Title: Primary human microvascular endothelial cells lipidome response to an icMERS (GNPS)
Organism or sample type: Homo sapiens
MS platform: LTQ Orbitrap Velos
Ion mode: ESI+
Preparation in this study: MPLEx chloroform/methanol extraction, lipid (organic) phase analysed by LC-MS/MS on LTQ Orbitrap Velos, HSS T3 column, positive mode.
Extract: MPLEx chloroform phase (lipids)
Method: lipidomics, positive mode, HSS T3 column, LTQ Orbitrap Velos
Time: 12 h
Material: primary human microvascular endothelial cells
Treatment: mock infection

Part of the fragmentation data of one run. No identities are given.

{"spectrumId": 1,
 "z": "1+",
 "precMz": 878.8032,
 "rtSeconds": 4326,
 "ms2": [[549.5016, 4], [550.5411, 7], [551.5340, 6], [577.6284, 30], [578.5897, 93], [579.5141, 100], [603.5856, 10], [604.6433, 42], [605.5971, 47], [606.6108, 7], [607.5718, 9], [632.6101, 4], [633.5853, 5], [861.8637, 28]]}

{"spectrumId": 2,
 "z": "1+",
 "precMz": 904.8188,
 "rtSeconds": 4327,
 "ms2": [[576.5826, 4], [577.6315, 3], [603.7823, 34], [604.6998, 100], [605.5969, 99], [631.6583, 3], [632.6451, 6], [633.6629, 7], [886.9165, 5], [887.9119, 31]]}

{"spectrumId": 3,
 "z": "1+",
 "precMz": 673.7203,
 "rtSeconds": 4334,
 "ms2": [[151.2003, 9], [193.2120, 9], [309.3458, 6], [323.3809, 5], [337.3591, 7], [351.3398, 7], [365.4339, 6], [393.4219, 6], [407.4980, 7], [421.4166, 11], [435.4646, 9], [449.5118, 11], [463.5470, 12], [477.5324, 9], [491.5627, 9], [505.5066, 10], [519.6577, 15], [533.6063, 8], [547.6436, 10], [561.6661, 11], [571.6091, 5], [575.7263, 8], [589.6370, 13], [603.6613, 11], [617.7206, 9], [646.7941, 5], [655.7271, 100], [673.7272, 81]]}

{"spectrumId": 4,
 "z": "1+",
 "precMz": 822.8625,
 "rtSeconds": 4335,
 "ms2": [[184.0945, 10], [197.1734, 6], [495.5962, 8], [521.5940, 14], [523.4499, 69], [549.5087, 100], [550.6349, 10], [551.5297, 88], [563.4745, 11], [577.5457, 59], [697.8394, 7], [715.9475, 12], [717.7197, 6], [734.9178, 13], [739.9091, 16], [751.9498, 11], [757.8651, 32], [759.9812, 8], [762.9589, 8], [766.7806, 8], [769.9701, 30], [771.9358, 12], [774.0229, 16], [786.9024, 7], [787.9785, 21], [791.0238, 5], [804.8365, 70], [805.8299, 34]]}

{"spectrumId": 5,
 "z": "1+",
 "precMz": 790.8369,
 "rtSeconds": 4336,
 "ms2": [[605.5897, 12], [737.8536, 12], [755.8385, 100], [772.9460, 9], [773.8799, 25]]}

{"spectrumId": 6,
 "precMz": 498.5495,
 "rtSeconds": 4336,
 "ms2": [[300.3252, 34], [301.3285, 100], [302.3318, 70], [329.3597, 5], [330.3622, 5], [339.3801, 4], [340.3846, 3], [498.5512, 16]]}

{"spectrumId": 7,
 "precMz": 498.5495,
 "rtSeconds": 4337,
 "ms2": [[300.3639, 34], [301.3735, 100], [302.3402, 72]]}

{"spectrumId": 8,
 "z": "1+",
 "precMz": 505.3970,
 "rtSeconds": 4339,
 "ms2": [[123.1522, 5], [125.0077, 6], [127.1238, 5], [135.0809, 9], [137.1198, 5], [151.0881, 17], [179.1785, 6], [211.2481, 8], [247.2222, 4], [264.2772, 4], [281.1951, 5], [282.0894, 4], [301.2915, 4], [319.3540, 5], [359.1046, 5], [365.2958, 8], [407.3792, 6], [417.0582, 8], [429.4519, 10], [435.6642, 4], [447.5057, 5], [462.2836, 4], [469.3606, 6], [478.6746, 11], [487.5343, 100], [488.3606, 15], [496.9202, 19], [497.5321, 4]]}

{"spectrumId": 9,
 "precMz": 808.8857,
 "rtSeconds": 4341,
 "ms2": [[772.9306, 10], [773.8277, 15], [790.0115, 6], [790.8867, 100], [791.7957, 4]]}

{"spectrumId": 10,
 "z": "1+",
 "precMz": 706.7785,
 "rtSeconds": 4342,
 "ms2": [[300.3469, 4], [342.3544, 5], [688.2827, 4], [689.6813, 100]]}

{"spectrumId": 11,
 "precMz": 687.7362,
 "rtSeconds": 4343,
 "ms2": [[151.1125, 5], [165.1857, 7], [179.1573, 5], [281.2848, 4], [295.2162, 6], [309.3527, 6], [323.3703, 5], [351.3703, 8], [365.4117, 6], [379.3966, 10], [393.4597, 9], [407.4495, 10], [435.4951, 12], [449.4734, 11], [463.4770, 12], [477.5390, 14], [491.5298, 11], [505.5290, 16], [519.5950, 13], [533.5914, 12], [547.7040, 14], [561.6230, 13], [575.6423, 13], [589.6669, 17], [603.6542, 16], [617.7277, 14], [631.7322, 16], [669.7946, 100]]}

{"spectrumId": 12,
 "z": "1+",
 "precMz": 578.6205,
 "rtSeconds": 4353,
 "ms2": [[562.6993, 100]]}
